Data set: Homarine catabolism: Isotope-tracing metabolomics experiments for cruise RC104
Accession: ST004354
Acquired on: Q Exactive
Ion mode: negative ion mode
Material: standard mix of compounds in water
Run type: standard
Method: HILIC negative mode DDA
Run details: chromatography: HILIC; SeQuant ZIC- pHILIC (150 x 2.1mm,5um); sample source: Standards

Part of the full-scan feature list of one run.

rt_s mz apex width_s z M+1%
933 164.082 1.5e4 23 - -
933 150.030 1.3e4 10 - -
933 347.882 1.3e4 15 - -
933 94.913 1.2e4 21 - -
933 92.032 1.2e4 22 - -
935 98.966 5.7e4 116 - -
935 193.973 2.6e4 43 - -
935 318.886 1.3e4 11 - -
935 249.966 1.0e4 17 - -
936 121.028 3.2e4 5 - -
936 199.938 1.8e4 9 - -
936 206.162 1.6e4 97 - -
936 230.954 1.3e4 16 - -
937 75.007 5.4e4 10 - -
937 228.070 2.1e4 53 - -
937 130.050 2.0e4 43 - -
937 179.941 1.2e4 14 - -
937 224.935 1.1e4 7 - -
938 92.966 2.0e4 19 - -
939 211.912 5.2e4 8 - -
939 212.238 3.1e4 10 - -
939 256.922 1.8e4 21 - -
939 228.934 1.1e4 8 - -
939 310.898 1.1e4 12 - -
939 355.870 1.0e4 11 - -
941 121.028 3.6e4 10 - -
941 311.896 1.2e4 17 - -
942 187.930 1.9e4 17 - -
942 103.039 1.6e4 35 - -
942 227.058 1.3e4 14 - -
943 107.933 1.1e4 12 - -
943 93.000 1.0e4 43 - -
944 208.949 3.5e4 10 - -
944 264.412 2.2e4 72 - -
944 290.922 1.7e4 11 - -
944 250.963 1.6e4 9 - -
944 244.925 1.6e4 11 - -
944 238.948 1.6e4 33 - -
944 118.003 1.6e4 14 - -
944 63.991 1.2e4 7 - -
946 133.059 1.9e4 26 - -
946 107.037 1.2e4 12 - -
946 130.086 1.1e4 18 - -
947 93.008 5.0e4 5 - -
947 66.009 4.0e4 9 - -
947 166.061 2.3e4 9 - -
947 104.024 1.9e4 13 - -
947 160.062 1.9e4 29 - -
947 173.046 1.8e4 9 - -
947 245.914 1.8e4 7 - -
947 135.067 1.5e4 8 - -
947 84.019 1.4e4 46 - -
947 122.024 1.2e4 37 - -
947 117.091 1.0e4 10 - -
948 151.050 1.4e4 23 - -
948 117.019 1.2e4 32 - -
948 304.886 1.2e4 10 - -
949 105.988 1.3e4 12 - -
949 221.154 1.2e4 8 - -
949 254.923 1.2e4 10 - -
950 150.958 6.1e4 96 - -
950 149.962 5.2e4 254 - -
950 356.894 1.9e4 14 - -
950 194.969 1.8e4 11 - -
950 326.875 1.3e4 14 - -
950 318.886 1.2e4 10 - -
950 157.000 1.2e4 19 - -
952 157.010 1.6e4 17 - -
952 118.008 1.6e4 42 - -
952 296.898 1.4e4 25 - -
952 135.035 1.1e4 22 - -
952 96.910 1.1e4 15 - -
953 212.237 3.9e4 8 - -
953 274.945 1.9e4 16 - -
953 128.034 1.4e4 36 - -
953 143.070 1.2e4 18 - -
954 212.018 3.5e4 61 - -
954 61.115 3.1e4 22 - -
954 241.923 2.0e4 28 - -
954 61.004 2.0e4 33 - -
954 61.026 1.9e4 39 - -
954 211.787 1.3e4 45 - -
954 232.924 1.2e4 11 - -
954 221.944 1.1e4 16 - -
955 121.028 3.7e4 12 - -
955 220.944 1.8e4 91 - -
955 221.444 1.2e4 12 - -
955 227.201 9.9e3 18 - -
956 86.023 6.8e4 56 - -
956 131.035 6.7e4 6 - -
956 75.007 6.6e4 66 - -
956 121.051 6.3e4 8 - -
956 118.040 6.0e4 5 - -
956 175.062 5.6e4 10 - -
956 159.067 5.3e4 7 - -
956 149.046 4.0e4 11 - -
956 177.077 3.9e4 9 - -
956 173.046 3.0e4 6 - -
956 216.089 2.1e4 12 - -
956 76.987 1.8e4 25 - -
956 150.030 1.7e4 40 - -
956 120.019 1.7e4 7 - -
956 165.077 1.4e4 56 - -
956 94.913 1.2e4 7 - -
956 92.032 1.1e4 8 - -
956 115.050 1.0e4 6 - -
956 137.054 9.9e3 10 - -
958 186.078 4.5e4 9 - -
958 208.949 3.6e4 29 - -
958 135.055 2.5e4 14 - -
958 133.040 2.3e4 12 - -
958 156.056 1.6e4 12 - -
958 61.003 1.6e4 28 - -
958 201.078 1.2e4 16 - -
958 117.019 1.2e4 16 - -
960 212.874 5.3e4 17 - -
960 211.280 5.2e4 8 - -
960 61.006 1.7e4 42 - -
961 131.035 4.6e4 10 - -
961 152.983 1.9e4 20 - -
961 233.934 1.3e4 11 - -
961 107.933 1.0e4 8 - -
963 63.991 1.7e4 12 - -
963 157.011 1.6e4 14 - -
963 215.993 1.6e4 32 - -
963 114.933 1.2e4 64 - -
963 347.882 1.1e4 17 - -
963 288.909 1.0e4 7 - -
963 61.036 3.6e4 69 - -
963 135.030 1.9e4 32 - -
963 284.268 1.6e4 37 - -
963 96.911 1.1e4 8 - -
963 154.086 1.0e4 40 - -
965 215.082 2.3e4 17 - -
965 255.923 2.2e4 23 - -
965 271.473 1.4e4 10 - -
965 117.091 1.4e4 22 - -
965 71.013 1.2e4 19 - -
965 129.030 9.9e3 11 - -
966 227.058 1.3e4 11 - -
968 316.901 1.9e4 66 - -
968 212.026 1.8e4 80 - -
968 426.851 1.7e4 10 - -
969 134.960 2.3e4 10 - -
969 118.004 1.2e4 11 - -
970 131.035 5.3e4 5 - -
970 261.913 2.1e4 85 - -
970 184.062 1.6e4 20 - -
970 242.922 1.6e4 15 - -
970 221.154 1.6e4 36 - -
970 340.916 1.5e4 62 - -
970 212.123 1.5e4 53 - -
970 183.067 1.4e4 9 - -
970 174.066 1.3e4 24 - -
970 543.953 1.1e4 8 - -
970 144.066 1.1e4 15 - -
970 620.105 1.0e4 11 - -
972 253.924 1.8e4 15 - -
972 88.003 1.6e4 112 - -
972 82.048 1.4e4 27 - -
972 267.902 9.8e3 14 - -
973 69.008 1.3e4 7 - -
973 326.875 1.2e4 22 - -
973 179.941 1.0e4 27 - -
973 200.953 1.0e4 15 - -
973 150.937 9.9e3 16 - -
974 121.028 2.4e4 7 - -
974 194.905 1.9e4 47 - -
974 293.176 1.6e4 57 - -
975 107.049 1.4e4 38 - -
975 275.945 1.3e4 9 - -
976 272.924 4.1e4 92 - -
976 251.921 1.1e4 20 - -
977 250.922 3.4e4 6 - -
977 257.947 2.3e4 34 - -
977 319.387 1.4e4 15 - -
979 212.236 4.6e4 6 - -
979 131.035 3.6e4 6 - -
979 184.007 1.8e4 73 - -
979 194.969 1.6e4 29 - -
979 230.954 1.6e4 36 - -
979 276.942 1.1e4 21 - -
979 92.959 1.1e4 17 - -
980 211.911 5.5e4 9 - -
980 211.787 1.6e4 18 - -
980 107.037 1.1e4 9 - -
981 212.238 4.3e4 9 - -
981 239.140 1.3e4 14 - -
981 290.922 1.3e4 35 - -
981 90.965 1.1e4 8 - -
983 96.976 4.8e4 251 - -
983 148.112 4.4e4 359 - -
983 311.398 1.3e4 26 - -
983 122.024 1.2e4 47 - -
983 130.050 1.2e4 37 - -
984 99.925 4.4e4 69 - -
984 212.132 3.2e4 39 - -
984 227.058 1.3e4 8 - -
984 296.898 1.3e4 23 - -
984 201.077 1.2e4 16 - -
